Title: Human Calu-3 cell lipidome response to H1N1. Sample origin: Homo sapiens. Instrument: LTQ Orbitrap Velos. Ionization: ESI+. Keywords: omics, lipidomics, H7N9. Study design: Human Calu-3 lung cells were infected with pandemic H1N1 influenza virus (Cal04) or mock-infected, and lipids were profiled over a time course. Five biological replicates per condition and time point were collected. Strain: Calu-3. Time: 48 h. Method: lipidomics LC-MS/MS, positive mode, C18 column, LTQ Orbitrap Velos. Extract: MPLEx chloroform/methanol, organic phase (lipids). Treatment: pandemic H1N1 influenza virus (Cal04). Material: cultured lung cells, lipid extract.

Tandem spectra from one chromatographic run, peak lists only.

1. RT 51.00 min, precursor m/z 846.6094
252.265 13
253.269 11
264.265 100
265.268 83
266.272 25
282.275 12
283.279 10
504.501 7
521.504 7
522.508 10

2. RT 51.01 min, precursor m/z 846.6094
264.255 75
265.254 68
266.241 20
502.548 47
503.576 76
504.577 91
506.563 17
520.539 42
521.585 81
522.565 100

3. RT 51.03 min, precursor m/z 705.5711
184.070 100
185.074 26
186.075 11

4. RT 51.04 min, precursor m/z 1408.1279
124.998 10
184.070 100
185.074 13

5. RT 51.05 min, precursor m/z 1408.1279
703.648 69
704.621 100
705.626 31
718.652 4
886.785 47
887.696 71
888.646 26

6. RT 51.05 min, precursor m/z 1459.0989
703.663 44
704.681 4
717.882 5
756.003 8
756.717 64
770.563 13
886.671 6
939.762 100
1081.522 5

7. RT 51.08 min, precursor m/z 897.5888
265.100 10
283.163 22
573.265 12
615.762 12
637.686 100
647.516 12
667.599 9
783.676 9
838.468 26
879.682 15

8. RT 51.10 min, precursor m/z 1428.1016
146.980 7
542.482 88
666.473 100
725.545 30

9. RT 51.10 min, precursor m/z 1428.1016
542.488 17
666.495 32
725.599 100

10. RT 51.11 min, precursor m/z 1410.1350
124.998 10
184.070 100
185.074 23
186.075 11

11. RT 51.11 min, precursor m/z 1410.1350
703.676 30
704.669 85
705.601 100
706.557 74
707.671 26
886.717 10
887.697 38
888.695 64
889.680 68
890.705 31

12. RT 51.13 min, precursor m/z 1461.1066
703.566 40
704.636 49
705.743 11
756.582 62
757.701 76
758.604 29
771.634 7
939.670 75
940.712 100
941.662 45

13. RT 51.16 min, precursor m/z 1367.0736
664.569 100
678.640 9
703.597 60
717.683 5
847.589 87
886.632 5

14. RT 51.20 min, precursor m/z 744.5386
184.040 100
344.096 6
474.456 8
485.483 10
615.852 21
684.621 89
685.672 5
702.647 7
725.419 5
727.062 5

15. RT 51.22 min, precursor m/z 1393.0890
690.573 100
703.607 53
704.680 9
872.703 8
873.687 76

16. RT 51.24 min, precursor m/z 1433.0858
703.609 57
727.650 5
728.625 4
729.908 5
730.714 73
744.655 8
913.695 100

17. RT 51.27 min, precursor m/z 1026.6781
167.067 4
256.260 10
266.280 6
284.290 27
302.301 5
465.542 4
522.516 100
540.525 11

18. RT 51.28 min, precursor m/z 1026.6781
271.080 33
460.540 28
505.370 20
540.615 100
769.546 35
864.782 87
886.571 49
964.001 29
1007.949 73
1008.812 30

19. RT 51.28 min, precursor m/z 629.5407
93.069 21
95.084 100
97.100 32
107.084 24
109.100 73
121.099 47
123.115 26
135.115 39
339.284 30
629.541 72

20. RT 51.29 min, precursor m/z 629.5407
265.201 11
273.234 9
291.269 8
339.294 100
341.348 10
342.354 18
343.323 13
345.246 7
347.304 9
555.650 4

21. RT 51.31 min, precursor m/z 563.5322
95.084 98
97.100 100
107.084 15
109.100 62
111.115 36
121.100 47
123.115 25
135.115 51
149.130 25
265.248 16

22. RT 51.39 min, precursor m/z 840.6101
184.041 50
335.270 30
558.409 19
655.546 88
699.665 20
767.430 23
781.283 63
796.764 19
822.623 100
823.630 35

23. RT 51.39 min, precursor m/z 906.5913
184.070 100
184.939 4
229.092 4
326.952 7
328.953 22
388.026 18
414.391 5
511.672 4
604.671 5
706.431 4

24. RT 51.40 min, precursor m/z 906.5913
184.088 24
388.058 31
429.226 19
724.567 14
824.672 17
846.719 42
847.645 80
848.707 100
888.870 23
889.797 62

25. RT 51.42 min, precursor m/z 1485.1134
703.661 54
704.679 5
780.736 8
781.851 10
782.659 80
796.757 8
963.684 6
964.823 16
965.700 100

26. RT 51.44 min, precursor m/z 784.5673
184.008 100
185.096 23
186.038 13
207.972 10
521.552 5
522.422 5
697.652 7
724.835 5
725.619 11
766.640 6

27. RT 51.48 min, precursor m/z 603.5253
95.084 63
97.100 28
109.100 41
111.115 16
121.099 29
123.115 21
135.115 28
265.249 26
341.300 16
603.525 100

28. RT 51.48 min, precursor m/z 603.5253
135.006 11
163.053 7
247.213 25
263.248 19
265.208 100
267.334 10
319.218 18
321.249 27
341.303 71
529.626 24

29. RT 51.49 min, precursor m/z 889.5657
342.367 14
625.268 17
629.682 100
647.770 17
706.673 16
769.552 19
791.953 31
804.595 13
830.933 16
871.683 32

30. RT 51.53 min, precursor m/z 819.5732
184.020 91
632.266 19
634.714 19
636.364 19
638.051 25
721.558 30
759.734 100
760.802 22
801.456 14
802.196 18

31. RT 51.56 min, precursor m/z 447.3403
99.138 10
141.110 51
181.025 6
289.238 100
307.259 33
392.028 6
411.250 8
429.479 15
430.259 15
431.118 61

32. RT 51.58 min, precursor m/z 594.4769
104.106 100
184.070 17
594.477 44

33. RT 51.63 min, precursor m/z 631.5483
93.069 23
95.084 37
96.088 15
97.100 13
107.084 19
109.100 23
121.099 16
123.115 13
163.146 11
631.547 100

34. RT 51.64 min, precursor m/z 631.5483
268.298 15
289.300 20
290.239 29
339.335 22
340.237 61
341.232 36
345.257 47
346.279 100
347.337 71
557.563 23

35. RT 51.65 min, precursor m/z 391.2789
97.113 18
148.990 47
177.105 25
214.973 69
264.967 82
279.130 100
325.141 44
330.377 30
373.423 50
382.293 87

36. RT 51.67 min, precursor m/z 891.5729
345.320 43
630.643 69
631.566 46
706.758 55
719.514 42
781.804 50
831.752 44
872.977 85
873.763 100
874.542 91

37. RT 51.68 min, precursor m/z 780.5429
184.094 100
376.166 5
524.369 8
600.877 10
721.562 9
762.436 6

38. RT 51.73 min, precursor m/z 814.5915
184.021 66
546.458 17
629.641 39
673.897 19
685.300 17
754.370 18
755.687 23
756.491 22
796.605 59
814.596 100

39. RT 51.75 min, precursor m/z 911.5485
282.990 58
629.615 28
651.603 100
669.666 7

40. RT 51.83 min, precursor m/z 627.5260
91.053 14
95.084 23
105.068 13
109.100 16
119.084 19
123.115 10
133.099 14
203.176 18
341.300 100
627.524 65

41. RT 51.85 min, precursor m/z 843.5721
458.488 11
505.360 15
658.449 12
676.677 18
741.782 17
783.796 24
787.471 19
825.432 100
826.279 33
827.223 11

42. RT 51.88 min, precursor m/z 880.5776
184.133 31
697.890 16
782.697 12
793.735 10
806.730 11
820.651 29
821.753 100
823.790 26
824.615 12
862.933 27

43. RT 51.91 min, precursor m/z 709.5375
184.071 100
185.074 34
186.075 28

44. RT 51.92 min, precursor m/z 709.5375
183.995 100
184.982 41
186.001 31
186.986 5

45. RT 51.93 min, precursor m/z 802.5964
184.111 100
281.083 20
630.624 29
663.250 45
716.410 22
728.676 18
740.553 64
743.548 41
766.747 25
784.896 94

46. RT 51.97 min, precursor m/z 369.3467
95.084 6
109.100 8
135.115 12
147.115 16
149.130 7
161.130 16
175.146 8
243.207 7
259.238 6
369.346 100

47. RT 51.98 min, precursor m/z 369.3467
135.079 42
161.102 60
189.135 42
203.177 49
233.207 71
243.172 100
257.216 58
259.231 69
273.247 42
287.242 65

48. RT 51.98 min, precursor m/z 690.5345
184.031 100
185.062 5
351.279 5
565.317 4

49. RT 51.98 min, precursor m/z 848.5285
120.964 19
124.035 7
222.010 100
341.300 5
627.524 6
649.507 16

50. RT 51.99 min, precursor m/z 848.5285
221.963 100
627.515 16
649.546 74
747.518 80

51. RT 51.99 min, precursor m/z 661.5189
121.100 5
135.115 4
264.265 64
280.260 27
502.491 100
520.501 53

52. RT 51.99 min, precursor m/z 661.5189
167.193 26
219.111 22
344.321 39
369.422 28
458.379 36
520.649 100
605.503 24
618.352 26
643.367 45
653.112 67

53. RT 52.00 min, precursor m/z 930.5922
301.002 85
629.581 34
644.617 39
670.633 95
702.080 47
872.497 33
884.565 43
894.818 56
911.809 46
912.672 100

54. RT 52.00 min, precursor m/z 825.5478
120.964 100
184.070 84
222.010 76
339.284 68
340.288 61
367.315 65
368.319 74
459.242 56
460.245 48
488.275 47

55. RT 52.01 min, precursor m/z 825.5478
222.023 12
340.231 9
367.431 17
459.259 69
460.264 70
487.243 67
488.310 100
725.650 17
767.565 9
808.630 17

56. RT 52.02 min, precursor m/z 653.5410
91.053 41
93.069 32
95.084 57
97.100 22
105.068 36
109.100 41
119.084 42
131.084 22
133.099 29
653.539 100

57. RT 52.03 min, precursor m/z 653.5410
171.154 8
185.058 9
199.090 9
203.122 9
267.221 13
295.205 12
341.312 100
367.295 39
369.284 24
635.553 8

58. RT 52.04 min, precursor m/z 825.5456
120.964 58
222.010 100
223.014 9
339.284 64
361.266 8
367.315 62
459.241 42
487.272 37
604.529 12
626.510 8

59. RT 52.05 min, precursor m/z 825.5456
183.995 14
221.946 29
339.319 11
459.281 65
485.787 26
486.441 31
487.366 100
724.661 21
765.660 17
807.626 34

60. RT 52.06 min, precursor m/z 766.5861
183.951 20
583.496 10
623.571 9
624.503 14
625.552 100
668.616 8
707.495 45
708.605 26
749.512 6
766.586 15
